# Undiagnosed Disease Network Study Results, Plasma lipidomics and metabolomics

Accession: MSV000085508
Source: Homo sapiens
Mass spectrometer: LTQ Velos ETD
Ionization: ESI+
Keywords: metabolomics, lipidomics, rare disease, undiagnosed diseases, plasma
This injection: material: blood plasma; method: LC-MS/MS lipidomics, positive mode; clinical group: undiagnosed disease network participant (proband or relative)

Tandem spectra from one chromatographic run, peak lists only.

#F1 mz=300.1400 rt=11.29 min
#mz	Abundance (%)
88.051	8.6
93.019	5.0
114.089	12.1
141.097	3.6
167.987	17.9
170.938	3.7
186.195	7.2
197.045	6.1
230.201	2.2
241.209	15.5
243.741	10.2
264.175	4.2
265.163	9.6
270.320	13.8
271.248	2.9
282.248	95.5
283.249	100.0

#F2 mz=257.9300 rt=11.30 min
#mz	Abundance (%)
82.983	3.6
89.005	14.1
107.929	5.2
118.929	14.4
121.112	9.9
123.006	6.6
128.909	6.9
138.038	15.5
141.177	2.4
161.062	10.5
164.954	7.0
166.193	12.6
166.921	23.4
171.060	4.4
173.188	3.6
174.227	35.2
175.981	3.0
187.229	10.5
195.116	3.3
197.046	29.8
209.227	17.0
211.162	34.8
214.042	12.8
216.246	13.3
217.121	20.8
218.118	14.3
218.848	7.8
219.955	3.0
223.192	16.6
226.050	4.9
230.177	22.4
234.946	6.6
240.293	100.0
241.208	98.0

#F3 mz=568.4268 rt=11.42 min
#mz	Abundance (%)
187.126	2.1
197.106	2.1
338.273	36.2
429.375	4.5
430.328	11.5
458.322	3.5
476.336	100.0
550.408	6.5
551.494	2.4

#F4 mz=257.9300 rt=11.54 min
#mz	Abundance (%)
69.011	4.6
72.000	6.9
110.968	12.7
113.028	5.2
115.056	5.7
130.965	11.0
137.085	25.9
138.100	5.8
139.112	5.3
141.115	14.6
143.029	5.6
147.121	4.3
149.175	4.4
169.148	5.7
175.061	16.1
182.956	9.6
184.189	7.6
195.201	5.6
197.973	21.4
199.069	8.1
200.086	3.7
204.110	12.1
211.052	9.7
213.141	12.2
214.038	10.7
215.123	41.0
215.966	4.2
216.998	11.9
222.007	37.2
225.056	11.9
226.068	20.7
230.110	19.5
239.057	35.4
240.141	68.5
241.108	100.0
241.867	14.0

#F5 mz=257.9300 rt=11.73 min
#mz	Abundance (%)
88.093	3.9
89.077	12.8
90.089	3.4
99.109	3.1
114.014	4.4
121.085	2.4
121.980	17.1
123.112	13.6
124.077	10.5
128.869	8.8
131.138	16.3
135.156	3.3
143.129	9.7
158.161	7.2
168.157	12.9
171.136	28.4
180.119	35.0
183.070	29.6
187.232	4.8
189.225	9.6
191.199	10.4
198.244	28.8
199.953	3.1
211.128	17.1
212.165	7.6
213.035	14.6
213.865	11.5
216.039	27.4
216.852	9.4
226.224	18.8
230.185	16.9
239.293	49.9
240.274	78.9
241.264	100.0

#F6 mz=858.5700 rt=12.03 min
#mz	Abundance (%)
276.008	15.6
424.181	18.4
429.876	26.2
445.357	29.8
492.483	12.6
523.172	21.4
546.974	14.3
562.689	16.4
607.569	14.0
644.332	29.2
645.502	19.9
684.327	16.6
688.958	13.1
698.455	13.0
721.955	80.6
723.242	46.4
751.557	24.7
760.366	47.8
761.354	85.6
773.340	100.0
774.329	75.1
781.560	15.6
793.611	14.8
795.343	33.2
796.167	34.2
797.773	12.6
799.096	17.2
800.297	66.5
801.184	25.8
802.533	54.7
817.439	19.7
820.334	18.1
823.516	15.2
839.608	14.3
840.644	93.6
841.630	28.7

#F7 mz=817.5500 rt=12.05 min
#mz	Abundance (%)
219.148	7.9
574.963	3.1
576.218	100.0
631.133	6.0
632.283	88.1
688.283	10.4
799.527	2.9
800.605	11.4

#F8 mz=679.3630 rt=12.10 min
#mz	Abundance (%)
267.269	15.6
278.090	6.5
323.208	5.4
349.346	10.2
353.337	6.1
357.199	7.6
414.685	6.7
439.177	5.5
449.036	6.2
489.393	6.0
490.995	13.4
549.452	8.7
551.515	6.1
561.271	9.9
564.389	11.8
566.205	12.1
577.877	10.3
586.261	5.3
594.203	38.8
601.650	8.1
605.380	15.6
616.536	12.4
618.869	13.7
619.567	8.0
621.438	29.7
623.537	13.8
633.844	5.6
635.293	17.5
636.786	6.3
637.389	8.5
643.298	7.0
649.536	6.9
651.400	10.4
660.649	7.3
661.602	77.6
662.501	100.0

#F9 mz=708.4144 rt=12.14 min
#mz	Abundance (%)
184.046	3.5
337.250	3.7
506.334	2.5
509.088	4.3
551.785	2.8
565.142	6.8
619.843	2.3
621.275	100.0
622.233	14.1
648.522	4.7
673.496	2.1
690.728	4.7

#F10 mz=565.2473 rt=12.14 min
#mz	Abundance (%)
215.078	3.1
241.126	3.1
271.121	10.2
279.026	5.9
335.098	17.7
453.067	6.5
509.126	100.0

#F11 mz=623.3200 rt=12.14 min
#mz	Abundance (%)
147.117	7.0
148.120	3.9
189.164	2.1
190.167	1.8
223.052	2.1
239.047	2.2
244.998	7.4
295.110	3.1
296.113	3.1
321.029	2.6
377.092	6.4
378.095	5.6
433.155	40.5
434.158	63.5
435.160	11.4
510.187	2.3
566.251	2.9
623.318	100.0

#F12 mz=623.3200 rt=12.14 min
#mz	Abundance (%)
215.154	3.8
216.122	2.9
223.071	3.9
224.144	2.1
239.055	4.6
240.124	2.3
245.061	4.3
271.222	3.0
272.223	4.4
279.111	6.3
280.219	5.3
295.176	4.7
296.133	4.7
321.155	5.5
322.076	3.5
335.271	3.0
336.195	4.9
351.202	5.5
352.190	6.8
377.072	12.7
378.087	10.3
379.103	2.2
433.186	71.7
434.153	100.0
435.149	18.2
453.158	4.8
454.129	9.4
509.165	7.2
510.192	22.9
511.174	10.9
565.247	5.2
566.268	35.3
567.237	22.6

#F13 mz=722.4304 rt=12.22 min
#mz	Abundance (%)
184.151	7.2
201.034	3.8
296.315	6.8
323.339	3.4
387.115	3.3
394.776	6.6
414.377	4.1
430.479	3.5
440.130	4.4
441.246	4.4
444.708	5.5
471.011	7.3
554.066	4.3
581.593	4.3
586.185	6.4
594.707	10.8
602.559	7.3
603.249	4.6
607.387	7.2
619.416	4.8
621.510	14.9
623.401	5.7
635.268	3.8
637.320	10.0
640.549	6.1
659.404	35.7
660.343	12.5
661.437	10.6
664.130	7.5
665.618	6.3
676.338	8.6
677.443	3.4
678.184	6.4
703.430	4.3
704.436	11.6
705.430	100.0

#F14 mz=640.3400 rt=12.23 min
#mz	Abundance (%)
239.144	4.7
327.193	4.3
341.358	2.8
356.226	2.2
371.191	4.8
385.178	3.4
415.169	2.4
434.070	3.3
555.139	2.1
578.188	2.6
580.016	5.8
583.139	2.9
584.213	6.1
596.094	2.1
622.657	28.5
623.307	100.0

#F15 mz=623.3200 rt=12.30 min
#mz	Abundance (%)
147.117	5.4
148.120	2.5
189.163	2.0
223.052	1.4
239.047	1.1
244.997	5.3
279.115	1.1
295.109	2.9
296.112	1.9
321.029	1.7
377.092	4.3
378.095	4.3
379.099	1.1
433.154	26.1
434.157	44.1
435.160	12.6
510.185	1.2
566.251	1.4
623.317	100.0

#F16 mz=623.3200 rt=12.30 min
#mz	Abundance (%)
215.115	4.7
216.208	4.1
241.216	3.7
242.149	4.6
243.201	3.7
271.139	7.3
272.184	11.1
273.285	6.8
279.178	5.1
280.091	5.8
281.078	2.8
320.963	2.1
335.102	7.3
336.114	10.4
337.132	7.0
377.049	3.9
378.052	3.6
433.100	19.2
434.121	32.3
435.124	6.5
453.074	2.2
454.029	5.4
455.121	3.8
509.159	5.2
510.132	24.9
511.136	40.0
565.183	2.7
566.257	40.5
567.206	100.0
623.316	10.7

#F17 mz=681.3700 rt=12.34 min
#mz	Abundance (%)
93.042	4.0
99.975	3.7
101.099	3.6
156.956	3.2
166.813	3.8
169.161	3.3
249.902	4.2
250.253	9.5
262.253	100.0
263.257	26.0
274.800	3.1
274.848	4.2
276.842	3.1
280.263	11.7
316.240	3.4
330.745	3.5
374.713	3.8
377.355	3.2
393.254	3.8
397.133	4.0
427.971	3.5
442.460	3.2
550.223	3.5
553.919	3.9
575.778	4.0
616.714	4.3

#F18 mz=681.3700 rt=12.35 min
#mz	Abundance (%)
262.314	68.1
263.303	21.7
397.275	2.6
414.331	2.3
488.459	6.4
500.431	100.0
501.425	48.0
502.486	19.7
503.566	5.1
515.132	2.1
518.535	34.5
519.549	16.6
521.365	2.3
529.290	2.5
545.002	5.0
561.396	2.3
575.381	2.2
595.982	9.7
596.985	4.0
618.598	4.4
621.171	10.8
622.380	20.3
623.294	2.4
625.373	2.0
641.922	2.6
645.313	2.3
663.392	13.4
664.463	4.5
672.384	2.6
673.109	6.6

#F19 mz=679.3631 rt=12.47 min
#mz	Abundance (%)
175.112	4.3
176.135	6.7
176.837	4.4
285.349	2.9
309.212	5.8
345.173	4.1
354.960	2.8
358.242	2.7
371.359	3.6
397.149	4.0
405.004	2.6
432.029	2.5
451.480	7.2
467.397	2.8
506.520	3.5
536.203	4.9
559.333	4.5
565.584	3.4
574.481	13.1
594.150	3.8
605.881	7.3
606.536	3.2
611.531	4.9
617.622	8.9
618.930	16.2
619.595	17.3
621.393	22.6
623.460	15.6
635.422	7.0
637.185	3.5
643.828	4.7
644.507	4.0
645.474	6.5
661.395	37.1
662.438	100.0
670.318	16.0

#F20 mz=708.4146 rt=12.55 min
#mz	Abundance (%)
177.107	9.5
207.940	8.7
251.233	13.4
315.339	15.0
371.022	22.9
377.109	9.0
388.260	9.2
429.161	9.3
448.314	13.0
476.980	8.9
530.395	10.0
537.137	9.2
547.463	13.1
576.590	14.1
591.285	10.2
609.957	15.1
619.295	11.4
621.349	100.0
622.425	9.5
623.241	64.8
624.102	33.3
626.538	14.9
634.333	9.2
644.931	28.7
646.034	11.5
647.874	41.0
648.667	26.8
649.734	28.9
650.551	39.6
663.362	49.0
671.984	14.0
673.197	11.9
689.472	14.1
690.386	63.7
691.454	81.1
708.422	29.4

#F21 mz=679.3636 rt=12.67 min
#mz	Abundance (%)
184.061	5.2
191.165	3.2
225.264	2.7
277.233	5.3
279.201	2.8
291.869	3.2
343.129	4.3
353.179	3.2
354.108	2.9
380.966	6.5
397.019	2.6
407.267	2.3
423.002	2.4
447.480	2.8
449.007	2.5
477.318	2.8
493.083	2.7
500.147	3.2
513.070	2.1
516.105	2.1
537.432	6.0
547.254	3.9
576.448	2.9
581.190	6.6
594.139	10.3
595.093	4.6
607.350	2.2
616.299	2.3
619.424	14.1
621.427	17.2
623.419	14.4
632.552	2.6
635.419	7.0
648.347	8.7
661.251	54.5
662.415	100.0

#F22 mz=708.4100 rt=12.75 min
#mz	Abundance (%)
295.058	9.9
383.250	14.9
389.069	12.0
398.798	14.2
437.128	13.5
449.880	31.3
491.273	23.4
519.229	19.2
527.030	12.5
559.662	14.0
560.345	9.8
563.406	10.9
572.056	13.8
573.089	14.2
578.629	13.9
581.326	9.9
610.454	16.4
621.355	66.4
623.200	96.9
624.020	39.6
626.286	12.5
645.336	28.6
646.068	10.9
647.271	21.0
648.336	53.6
649.133	35.7
650.409	65.9
657.239	14.7
663.476	26.9
664.306	13.3
665.358	12.3
673.419	16.7
689.727	26.0
690.456	52.3
691.401	100.0
700.128	10.4

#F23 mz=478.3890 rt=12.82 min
#mz	Abundance (%)
137.978	9.7
154.087	4.1
164.884	5.0
168.045	8.2
295.209	4.6
297.012	8.5
301.240	4.4
305.879	3.4
319.237	4.5
336.289	3.7
343.087	4.7
349.081	9.5
357.030	14.1
359.078	8.2
381.101	3.7
391.172	22.8
393.047	8.2
393.904	6.0
395.847	3.6
396.992	8.6
404.303	3.8
405.307	7.8
416.104	6.7
418.082	11.4
418.953	24.0
420.067	11.0
420.776	12.0
422.054	7.1
436.031	3.7
437.063	5.9
442.025	4.0
443.215	8.0
449.319	5.8
460.148	100.0
461.255	49.4
469.243	9.5

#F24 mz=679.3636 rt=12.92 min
#mz	Abundance (%)
156.894	2.8
177.024	3.0
318.873	5.4
357.204	7.9
431.358	3.3
441.254	3.9
450.311	4.7
456.973	3.1
468.474	3.5
470.379	3.2
481.273	3.3
503.213	2.8
523.099	4.4
533.361	2.7
537.306	3.4
543.075	5.3
547.549	4.9
549.264	5.5
560.490	3.5
565.121	7.0
574.323	5.9
575.579	3.4
594.173	33.2
605.736	3.5
618.413	7.1
619.338	17.3
620.518	5.6
621.307	14.7
631.353	7.9
637.302	2.8
643.464	6.4
644.844	6.1
656.955	8.8
660.802	9.2
661.573	63.9
662.349	100.0

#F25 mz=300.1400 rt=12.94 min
#mz	Abundance (%)
89.030	8.7
120.092	7.4
121.950	25.4
123.951	2.5
152.182	6.8
166.950	6.1
168.185	11.2
183.178	6.3
188.020	8.1
199.127	41.4
203.261	11.0
208.176	17.7
223.262	17.3
241.264	11.6
245.230	11.7
254.232	43.0
257.007	14.5
258.144	40.3
265.196	6.9
268.215	16.2
276.880	13.9
282.166	87.5
283.115	100.0

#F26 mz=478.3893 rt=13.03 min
#mz	Abundance (%)
167.934	10.5
241.216	6.8
262.953	5.6
270.998	5.3
297.117	18.0
319.175	4.8
330.025	5.4
341.933	8.0
343.055	18.3
344.422	4.9
347.162	14.3
349.202	26.3
356.943	7.5
359.142	7.8
360.179	4.7
365.162	6.0
378.202	5.5
391.234	23.4
392.936	11.9
393.888	13.6
402.346	5.4
403.027	5.2
405.016	15.4
414.968	16.1
417.729	28.8
418.951	31.4
420.022	35.5
421.109	13.3
436.255	9.6
437.141	4.8
442.524	8.1
443.238	12.7
446.272	6.5
460.154	100.0
461.189	73.3
469.246	7.0

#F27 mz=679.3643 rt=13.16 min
#mz	Abundance (%)
175.065	2.9
184.108	2.9
283.231	3.0
291.334	4.9
292.359	2.7
326.878	2.5
423.288	3.4
447.213	2.8
463.563	2.9
476.376	2.6
509.366	2.9
513.129	3.9
517.324	2.7
535.368	4.4
536.625	3.2
543.071	4.3
587.124	3.7
589.379	2.5
590.550	3.7
594.113	20.8
595.392	3.1
597.090	3.5
607.520	4.7
616.442	6.6
618.717	5.9
619.485	11.2
620.875	10.9
621.510	12.8
623.448	10.0
633.442	4.5
635.652	3.3
643.407	6.4
660.725	8.6
661.499	46.0
662.442	100.0
663.060	5.7

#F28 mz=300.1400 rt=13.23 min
#mz	Abundance (%)
102.987	3.9
111.068	11.0
114.070	2.1
138.048	8.6
165.178	3.1
166.139	12.7
168.130	8.2
181.228	2.7
192.777	3.3
195.251	11.7
199.774	3.9
214.927	9.0
220.978	5.0
225.052	3.2
227.071	12.3
233.172	2.3
239.194	2.7
243.001	3.4
255.190	3.9
265.288	4.9
271.232	11.3
282.163	40.5
283.264	100.0
284.356	3.0

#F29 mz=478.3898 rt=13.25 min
#mz	Abundance (%)
107.030	3.7
123.069	5.2
155.169	3.8
168.196	5.3
235.292	5.0
239.145	3.9
293.295	4.2
297.182	14.0
343.124	11.0
347.231	13.7
349.196	19.2
357.149	9.4
358.803	4.7
379.306	4.1
380.369	3.7
391.328	24.9
392.943	10.4
398.260	4.9
403.242	5.5
405.296	8.9
411.244	4.5
415.074	7.1
415.937	4.4
418.287	20.9
419.187	19.1
420.512	7.3
421.381	8.8
428.427	12.6
432.374	3.9
436.414	5.6
442.468	9.4
443.347	7.5
446.525	12.8
460.308	100.0
461.368	57.9
469.180	16.2

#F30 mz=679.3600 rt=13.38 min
#mz	Abundance (%)
240.730	4.9
291.144	7.1
343.058	4.0
358.316	4.8
359.146	6.2
367.236	5.2
377.301	4.8
424.326	4.0
469.333	6.0
505.254	4.8
535.293	4.2
538.793	9.0
549.309	6.7
558.451	3.8
562.556	5.5
563.301	4.7
567.310	8.6
581.243	5.0
586.078	5.4
591.445	4.2
594.116	25.3
595.026	7.5
616.182	11.2
618.922	15.2
619.542	22.3
621.092	20.9
622.061	6.5
635.134	9.5
643.473	6.8
644.453	4.7
647.267	5.9
649.288	8.2
661.397	100.0
662.389	85.7
668.101	9.4
670.949	8.9

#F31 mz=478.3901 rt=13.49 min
#mz	Abundance (%)
168.023	7.0
212.236	3.5
297.272	7.7
327.343	4.3
330.258	3.6
343.073	9.0
347.355	8.7
349.178	7.0
356.984	12.8
358.208	9.2
359.109	4.4
362.342	3.7
370.759	3.6
389.224	3.8
391.262	24.9
393.080	11.7
393.847	6.6
403.360	4.5
415.062	10.1
417.285	4.6
418.359	20.8
419.151	25.9
420.336	9.2
421.186	7.7
423.120	5.4
436.773	12.4
437.390	4.4
438.122	3.4
442.399	5.3
444.031	4.3
446.300	3.9
452.928	3.3
460.267	100.0
461.260	56.1
469.721	8.5
478.383	11.6

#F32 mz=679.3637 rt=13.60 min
#mz	Abundance (%)
183.936	8.0
211.104	3.1
269.051	3.9
292.203	3.1
309.208	3.1
343.154	2.6
359.096	3.7
451.262	3.4
459.165	5.3
465.334	3.5
506.317	2.7
535.314	4.4
536.357	3.6
547.270	3.2
554.187	5.0
563.366	2.8
567.266	5.3
571.493	2.9
573.947	10.3
589.484	2.9
591.359	4.2
594.115	8.0
596.777	3.6
600.598	2.8
605.234	6.2
617.053	3.5
618.931	14.6
619.660	5.7
620.842	6.9
622.097	4.0
623.336	13.4
643.467	3.6
652.453	3.3
661.296	76.6
662.362	100.0
670.336	4.6

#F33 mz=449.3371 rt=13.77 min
#mz	Abundance (%)
109.071	4.0
123.112	4.1
149.116	5.4
150.987	4.7
153.048	5.1
197.219	6.9
247.102	4.9
249.130	4.2
285.175	4.0
297.259	4.8
319.252	6.8
333.296	5.1
335.105	17.2
337.282	5.6
364.103	4.3
365.116	6.5
369.301	4.9
383.397	5.5
387.317	3.8
389.121	41.6
391.113	14.3
392.254	4.1
395.452	4.2
403.203	6.9
405.317	4.2
411.118	6.0
413.203	21.3
414.178	5.9
419.301	3.9
421.499	6.9
431.338	100.0
432.314	17.4
433.163	12.7
438.228	7.6
440.200	22.3
440.918	15.8

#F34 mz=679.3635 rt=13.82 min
#mz	Abundance (%)
148.947	3.4
176.824	3.2
294.160	2.9
299.105	3.4
353.060	6.6
377.709	3.9
407.875	2.4
414.839	3.3
417.218	3.8
505.230	4.6
536.312	2.9
542.998	5.3
549.476	2.5
561.308	2.5
567.296	3.2
581.165	4.8
594.131	19.8
597.340	2.9
605.301	5.0
615.883	5.1
617.544	3.5
618.774	3.8
619.421	16.8
620.706	9.4
621.523	6.5
623.309	2.6
631.500	7.3
633.798	4.1
637.332	4.2
643.195	3.5
644.321	5.6
659.444	3.0
660.514	10.0
661.380	58.3
662.381	100.0
670.625	3.1

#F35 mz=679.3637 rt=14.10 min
#mz	Abundance (%)
184.033	5.3
229.131	4.4
235.214	4.3
292.204	3.4
336.141	7.8
351.265	3.7
357.350	4.0
360.207	3.5
433.423	4.0
535.411	7.4
536.404	6.0
543.266	4.0
557.561	3.2
559.281	3.3
565.462	4.1
567.430	8.1
574.439	4.2
575.195	3.5
594.119	19.7
595.087	3.6
605.317	4.4
616.443	7.2
617.620	3.9
618.492	6.1
619.389	21.5
620.524	87.5
621.601	15.7
623.340	22.5
638.697	3.4
643.416	3.3
649.393	3.6
653.413	4.7
660.786	13.5
661.523	62.7
662.386	100.0
670.862	5.5

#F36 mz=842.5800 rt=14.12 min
#mz	Abundance (%)
184.162	29.1
227.259	15.4
229.223	11.4
287.004	25.8
293.216	37.7
336.279	8.3
372.368	18.4
384.116	10.4
435.495	5.9
480.508	10.1
485.435	6.5
487.426	4.8
490.403	4.7
598.343	9.5
648.462	11.2
663.422	13.2
671.856	21.4
676.201	14.8
677.492	12.0
702.123	6.8
706.077	19.4
710.062	11.9
729.050	4.3
740.736	14.3
746.613	52.1
757.047	77.8
763.254	10.2
766.761	20.0
781.539	8.7
782.696	18.2
785.433	23.0
806.616	6.5
816.948	9.0
823.515	27.4
824.811	100.0
825.701	6.0

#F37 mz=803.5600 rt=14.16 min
#mz	Abundance (%)
203.047	7.8
204.034	4.9
219.103	100.0
220.105	81.7
221.124	18.2
413.214	4.0
561.189	2.3
562.140	2.5
674.289	2.3
729.596	4.4
730.383	10.2
784.801	4.3
785.825	13.9
786.450	26.4

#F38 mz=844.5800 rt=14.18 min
#mz	Abundance (%)
184.033	6.2
264.277	30.2
283.220	8.4
307.229	14.3
419.423	7.2
502.561	24.1
503.655	11.4
520.597	10.7
523.274	7.4
547.791	6.0
564.418	6.4
587.384	15.1
626.107	13.3
630.672	6.5
644.237	13.4
661.525	6.0
672.089	12.0
672.864	6.3
704.241	8.0
730.313	8.3
732.458	7.2
756.150	6.5
758.445	8.1
759.473	30.6
760.343	12.4
781.503	15.6
784.308	13.8
785.436	55.6
786.638	24.6
788.165	100.0
791.882	10.6
823.937	14.9
825.589	10.2
826.547	25.6
827.690	7.4
844.570	65.7

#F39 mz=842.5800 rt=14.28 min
#mz	Abundance (%)
341.343	3.2
403.075	4.3
643.282	4.3
688.681	6.0
706.426	12.1
722.411	3.8
757.493	100.0
758.181	2.2
759.136	5.0
762.393	19.2
782.577	4.7
784.523	20.7

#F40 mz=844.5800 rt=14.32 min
#mz	Abundance (%)
184.008	21.3
236.067	12.0
264.169	67.1
406.310	15.5
408.233	30.1
477.244	8.5
495.232	9.9
502.434	48.5
518.094	9.3
520.428	48.7
558.367	17.8
562.730	19.0
582.408	9.4
599.432	13.7
681.199	8.2
682.552	8.3
707.960	8.3
709.257	8.1
718.318	10.0
723.408	8.8
732.308	14.6
746.420	11.4
759.388	100.0
760.256	12.0
781.054	14.9
781.741	7.9
784.456	35.4
785.430	73.5
786.237	26.4
787.118	25.9
788.237	25.0
808.737	19.9
809.604	14.9
814.332	9.8
826.571	49.5
827.528	14.9
